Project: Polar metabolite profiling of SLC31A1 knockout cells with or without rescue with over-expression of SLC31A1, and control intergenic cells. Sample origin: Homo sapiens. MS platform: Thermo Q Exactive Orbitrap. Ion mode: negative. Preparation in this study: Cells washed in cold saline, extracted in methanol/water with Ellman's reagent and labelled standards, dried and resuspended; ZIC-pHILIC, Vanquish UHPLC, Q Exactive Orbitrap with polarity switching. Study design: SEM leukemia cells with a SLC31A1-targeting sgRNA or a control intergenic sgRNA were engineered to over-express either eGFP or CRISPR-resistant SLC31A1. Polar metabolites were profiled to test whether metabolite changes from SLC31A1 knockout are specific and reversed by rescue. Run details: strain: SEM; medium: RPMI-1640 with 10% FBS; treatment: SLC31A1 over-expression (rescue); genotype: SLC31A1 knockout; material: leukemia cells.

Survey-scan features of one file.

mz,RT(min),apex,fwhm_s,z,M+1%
265.056,11.74,4.6e5,10,-,-
195.906,11.75,1.4e6,23,-,-
273.883,11.75,1.1e6,9,1,7
350.861,11.75,5.3e5,11,1,32
192.911,11.75,5.1e5,24,-,-
197.978,11.75,4.9e5,19,-,-
274.881,11.75,4.8e5,8,-,-
340.999,11.75,4.2e5,13,1,4
196.903,11.75,4.0e5,19,-,-
418.977,11.75,3.6e5,10,1,22
791.941,11.75,2.9e5,15,-,-
270.889,11.75,2.7e5,8,-,-
297.883,11.75,2.6e5,10,-,-
235.046,11.75,2.6e5,10,-,-
76.970,11.78,2.4e6,39,-,-
458.903,11.78,1.4e6,29,1,16
205.035,11.78,7.9e5,11,-,-
145.014,11.78,7.8e5,18,-,-
495.893,11.78,4.1e5,21,-,-
309.046,11.80,3.9e5,13,-,-
251.986,11.80,3.4e6,8,-,-
219.014,11.80,3.1e6,11,1,8
201.004,11.80,2.9e6,18,1,8
329.964,11.80,2.1e6,6,-,-
390.982,11.80,2.1e6,10,1,14
408.938,11.80,8.9e5,6,1,19
168.981,11.80,6.9e5,10,-,-
253.982,11.80,6.6e5,8,-,-
85.030,11.80,6.2e5,13,-,-
190.982,11.80,6.1e5,8,-,-
389.985,11.80,5.5e5,10,-,-
197.996,11.80,5.5e5,13,-,-
170.009,11.80,4.5e5,11,-,-
189.004,11.80,3.4e5,18,-,-
232.925,11.80,3.3e5,16,-,-
108.992,11.80,3.0e5,48,-,-
174.988,11.80,2.7e5,8,-,-
359.975,11.83,2.4e6,11,-,-
364.021,11.83,2.2e6,8,-,-
312.008,11.83,1.5e6,13,-,-
